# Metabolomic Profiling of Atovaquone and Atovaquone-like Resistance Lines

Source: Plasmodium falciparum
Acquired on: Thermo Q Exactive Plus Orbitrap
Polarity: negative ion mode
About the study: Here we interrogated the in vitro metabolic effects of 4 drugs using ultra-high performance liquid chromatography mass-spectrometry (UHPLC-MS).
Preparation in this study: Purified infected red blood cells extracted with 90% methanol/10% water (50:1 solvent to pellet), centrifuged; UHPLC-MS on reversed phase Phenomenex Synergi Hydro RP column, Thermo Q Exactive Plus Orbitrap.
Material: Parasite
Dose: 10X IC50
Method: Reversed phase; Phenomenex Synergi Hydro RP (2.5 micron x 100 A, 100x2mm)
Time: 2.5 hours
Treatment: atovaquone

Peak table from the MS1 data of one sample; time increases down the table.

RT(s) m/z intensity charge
82 603.223 6.5e5 1
82 422.143 2.6e5 -
82 286.081 2.1e5 -
82 702.196 1.3e5 -
82 519.129 1.2e5 -
82 274.141 1.1e5 -
82 620.234 1.0e5 -
82 170.047 9.2e4 -
83 744.243 2.7e5 1
83 786.290 1.5e5 1
83 243.076 1.5e5 -
83 583.159 1.2e5 -
83 450.168 1.0e5 -
83 387.144 5.3e5 1
83 297.122 4.1e5 -
83 322.091 3.2e5 -
83 228.064 3.2e5 -
83 458.181 2.3e5 1
83 270.111 1.9e5 -
83 502.160 1.7e5 1
83 122.985 1.5e5 -
84 400.176 1.2e5 -
84 141.009 1.1e5 -
85 230.115 1.3e5 -
85 506.144 5.8e5 -
85 400.092 2.8e5 -
85 608.212 2.2e5 1
85 689.210 1.5e5 1
85 353.088 1.4e5 -
86 464.097 4.7e5 1
86 244.130 3.7e5 1
86 146.065 2.4e5 -
86 203.104 2.3e5 -
86 426.149 2.1e5 -
86 647.163 1.5e5 1
86 588.147 1.2e5 1
86 280.035 9.6e4 -
86 296.135 8.9e4 -
86 170.022 3.9e5 -
87 373.165 6.5e5 1
87 507.148 1.7e5 1
87 196.059 1.1e5 -
88 154.062 1.8e5 -
88 145.098 1.3e5 -
88 486.079 1.0e5 1
88 254.124 9.5e4 -
88 191.073 2.9e5 1
88 250.129 1.8e5 1
88 303.013 1.8e5 -
89 405.081 3.2e5 1
89 154.027 1.8e5 -
89 237.989 1.7e5 -
89 281.135 9.4e4 -
89 324.082 6.5e5 1
89 96.970 3.2e5 -
89 276.085 1.6e5 -
89 278.124 1.2e5 -
89 323.182 1.1e5 -
89 173.093 9.4e4 -
89 309.130 9.2e4 -
90 196.073 9.1e4 -
91 316.151 1.9e5 1
91 304.018 1.2e5 -
91 351.177 1.0e5 -
91 209.067 4.0e5 1
91 304.080 2.0e5 -
92 598.249 1.4e5 1
92 497.186 1.2e5 1
92 199.038 1.1e5 -
93 283.105 2.0e5 1
94 298.151 3.0e5 1
94 229.083 1.7e5 -
94 279.156 8.9e4 -
94 279.073 3.9e5 -
94 296.135 3.5e5 1
94 381.141 1.7e5 1
94 526.172 1.5e5 1
94 276.109 1.3e5 -
94 337.136 1.3e5 -
95 376.152 3.4e5 1
95 212.060 3.2e5 1
95 214.049 2.9e5 1
95 310.151 2.3e5 1
95 271.107 1.3e5 -
95 208.119 9.7e4 -
95 280.078 2.6e5 1
95 402.199 2.6e5 1
96 274.061 1.6e5 -
96 193.072 1.2e5 -
97 184.059 1.2e5 -
97 180.088 5.8e5 -
97 148.061 3.4e5 -
97 282.156 2.2e5 1
97 393.071 1.8e5 1
97 301.152 1.1e5 -
98 271.022 5.2e5 1
98 333.049 9.2e4 -
99 311.138 4.9e5 1
99 267.132 3.4e5 1
99 160.061 9.1e4 -
